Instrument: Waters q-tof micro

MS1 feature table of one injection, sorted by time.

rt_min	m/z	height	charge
4.71	338.341	1.6e3	-
4.71	804.585	1.5e3	-
4.71	867.601	1.9e3	-
4.71	903.576	1.5e3	-
4.72	838.554	6.7e3	1
4.72	779.577	5.8e3	-
4.72	579.536	4.8e3	1
4.72	848.625	3.7e3	-
4.72	611.540	3.2e3	1
4.72	842.588	2.9e3	1
4.72	891.592	2.7e3	1
4.72	708.510	2.7e3	1
4.72	884.612	2.5e3	-
4.72	721.507	1.8e3	-
4.72	703.581	1.5e3	-
4.72	796.603	8.3e3	-
4.72	816.571	5.1e3	-
4.72	632.567	3.2e3	1
4.72	748.588	2.3e3	-
4.72	149.024	2.0e3	-
4.72	850.550	1.9e3	1
4.72	885.605	1.5e3	-
4.72	763.543	1.2e4	1
4.72	757.584	9.3e3	-
4.72	732.585	6.9e3	1
4.72	716.552	6.8e3	1
4.72	774.535	5.8e3	-
4.72	887.561	5.5e3	1
4.72	748.526	3.9e3	1
4.72	842.597	3.4e3	1
4.72	585.521	2.6e3	1
4.73	840.573	9.5e3	1
4.73	846.633	7.3e3	1
4.73	903.595	3.5e3	1
4.73	721.599	3.2e3	-
4.73	837.535	2.2e3	-
4.73	920.624	2.0e3	-
4.73	915.597	1.8e3	1
4.73	658.536	1.5e3	-
4.73	643.566	8.6e3	1
4.73	882.608	7.9e3	1
4.73	790.546	4.7e3	1
4.73	798.528	3.4e3	-
4.73	799.537	2.8e3	1
4.73	781.596	2.6e3	-
4.73	677.534	1.6e3	-
4.73	806.591	7.0e3	1
4.73	655.565	3.3e3	-
4.73	830.507	2.9e3	1
4.74	780.578	9.1e3	-
4.74	733.584	3.9e3	-
4.74	520.506	2.6e3	-
4.74	632.581	1.6e3	-
4.74	738.545	7.9e3	1
4.74	702.540	3.7e3	1
4.75	760.647	5.8e3	-
4.75	839.627	4.4e3	-
4.76	761.748	2.1e3	-
4.76	817.555	2.0e3	-
4.76	760.677	2.1e3	-
4.76	771.561	1.5e3	-
4.76	760.480	6.5e3	-
4.76	676.524	3.4e3	1
4.76	760.210	1.6e3	-
4.77	818.583	1.8e3	-
4.77	760.087	1.5e3	3
4.77	1149.850	1.5e3	-
4.77	761.690	2.2e3	-
4.77	1162.861	1.7e3	-
4.77	802.576	2.3e3	-
4.77	727.539	1.6e3	-
4.78	719.599	3.3e3	-
4.78	1150.360	1.5e3	-
4.78	735.074	6.8e3	1
4.78	735.218	5.1e3	-
4.78	733.597	2.6e3	-
4.78	735.365	1.6e3	2
4.78	760.411	2.5e3	-
4.78	761.501	2.0e3	-
4.79	777.590	2.2e3	-
4.79	766.553	1.9e3	-
4.79	814.611	1.4e3	-
4.79	796.632	3.4e3	-
4.79	704.537	2.0e3	-
4.79	759.551	1.7e3	2
4.80	712.528	1.5e3	-
4.80	760.290	2.2e3	-
4.80	760.194	1.9e3	-
4.81	761.328	2.9e3	-
4.81	761.490	2.6e3	-
4.81	739.565	2.2e3	-
4.81	185.076	2.1e3	-
4.81	786.469	1.6e3	-
4.81	761.840	5.4e3	2
4.81	762.749	2.6e3	-
4.81	109.976	1.4e3	-
4.82	746.381	1.5e3	-
4.82	742.539	9.8e3	1
4.82	680.477	4.0e3	1
4.82	1162.855	2.0e3	2
4.82	760.261	1.9e3	-
4.82	761.651	4.4e3	-
4.82	779.562	2.6e3	2
4.82	607.553	1.7e3	-
4.82	793.063	1.4e3	-
4.83	738.546	9.9e3	1
4.83	720.579	1.6e3	-
4.83	787.769	1.5e3	2
4.83	758.640	1.4e3	-
4.83	759.572	2.0e3	-
4.83	746.598	1.8e3	-
4.84	818.608	9.6e3	1
4.84	787.123	6.5e3	-
4.84	787.272	3.9e3	1
4.84	502.493	2.6e3	-
4.84	787.520	2.0e3	-
4.84	1175.355	1.7e3	-
4.84	788.438	1.7e3	-
4.85	631.566	6.6e3	1
4.85	560.500	2.2e3	1
4.85	787.423	2.0e3	-
4.85	761.507	1.6e3	-
4.85	1189.910	1.4e3	-
4.86	772.534	3.5e3	1
4.86	757.618	3.4e3	-
4.86	826.561	2.2e3	-
4.86	806.581	1.9e3	-
4.86	784.641	1.5e3	-
4.86	1175.371	2.3e3	1
4.86	702.540	2.7e3	1
4.86	1188.371	2.5e3	1
4.87	824.555	7.7e3	1
4.87	876.571	3.0e3	-
4.87	840.576	8.2e3	1
4.87	760.648	5.7e3	-
4.87	780.561	4.2e3	1
4.87	838.555	3.5e3	1
4.87	1175.869	2.6e3	2
4.87	851.571	1.7e3	-
4.87	802.562	1.5e3	-
4.87	892.587	1.4e3	-
4.87	1188.869	3.2e3	2
4.87	785.582	2.7e3	-
4.87	844.652	2.2e3	1
4.87	832.590	2.0e3	-
4.88	546.524	3.2e3	-
4.88	851.561	3.0e3	1
4.88	836.536	2.1e3	1
4.88	809.672	1.5e3	-
4.88	748.513	1.4e3	-
4.88	877.571	1.4e3	-
4.88	848.615	3.3e3	1
4.88	730.566	2.9e3	-
4.88	819.617	2.3e3	-
4.88	364.260	1.6e3	-
4.88	798.541	7.8e3	1
4.88	668.619	4.6e3	1
4.88	754.568	4.5e3	1
4.88	838.562	3.6e3	-
4.88	748.519	1.9e3	1
4.88	742.566	1.7e3	-
4.89	888.649	6.5e3	1
4.89	850.554	3.5e3	-
4.89	851.664	1.9e3	-
4.89	850.629	8.1e3	1
4.89	730.539	3.1e3	1
4.90	846.636	3.0e3	-
4.90	822.583	2.3e3	-
4.90	785.598	1.6e3	-
4.90	786.514	2.9e3	1
4.90	806.571	2.0e3	1
4.90	842.574	1.6e3	1
4.91	825.618	8.6e3	-
4.91	741.525	3.3e3	-
4.91	847.636	2.1e3	-
4.91	814.541	1.5e3	-
4.91	773.589	6.5e3	-
4.91	788.519	1.8e3	-
4.91	552.512	1.4e3	-
4.92	812.511	1.7e3	-
4.92	797.572	7.7e3	-
4.92	826.620	2.4e3	-
4.93	714.518	1.9e3	-
4.93	769.000	4.7e3	-
4.93	842.601	1.7e3	-
4.93	806.510	4.4e3	1
4.93	551.502	4.2e3	1
4.94	551.506	4.4e3	1
4.94	785.631	1.4e3	-
4.95	810.662	3.2e3	-
4.95	889.653	2.8e3	-
4.95	104.544	1.4e3	-
4.96	688.528	7.6e3	1
4.96	783.640	1.5e3	-
4.96	706.572	1.6e3	-
4.96	659.550	1.4e3	-
4.96	825.625	5.1e3	-
4.96	714.536	2.7e3	1
4.96	756.485	2.3e3	-
4.96	757.545	1.6e3	-
